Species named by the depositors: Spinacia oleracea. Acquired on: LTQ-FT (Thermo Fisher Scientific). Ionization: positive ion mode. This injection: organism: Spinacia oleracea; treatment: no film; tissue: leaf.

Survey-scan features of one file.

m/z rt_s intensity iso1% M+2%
236.184 2878 1.6e4 - -
691.053 2878 1.3e4 - -
789.770 2878 1.1e4 - -
1105.661 2878 8.8e3 - -
502.589 2882 7.9e3 - -
394.894 2882 7.5e3 - -
921.394 2885 7.9e3 - -
691.031 2887 1.1e4 - -
552.808 2888 9.0e3 - -
552.839 2891 9.3e3 - -
1181.659 2891 8.2e3 - -
1104.708 2891 7.5e3 73 -
552.864 2895 8.0e3 - -
691.042 2897 1.2e4 - -
614.263 2897 1.1e4 - -
308.001 2899 2.0e4 - -
552.833 2899 7.4e3 - -
1133.747 2901 2.4e4 - -
614.285 2901 9.5e3 - -
691.055 2903 1.1e4 - -
789.778 2903 9.8e3 - -
236.184 2905 1.9e4 - -
614.274 2905 1.1e4 - -
460.416 2907 1.1e4 35 -
309.998 2909 2.0e4 - -
691.026 2909 1.0e4 - -
552.822 2909 7.6e3 - -
552.848 2913 8.4e3 - -
541.282 2915 1.8e4 - -
691.066 2917 1.3e4 - -
614.278 2917 1.3e4 - -
1382.069 2917 7.5e3 - -
394.897 2921 8.3e3 - -
425.273 2921 8.0e3 - -
311.995 2925 8.2e3 - -
1382.050 2927 7.5e3 - -
552.840 2929 1.0e4 - -
1105.656 2929 9.3e3 - -
502.583 2929 7.7e3 - -
921.387 2929 7.2e3 - -
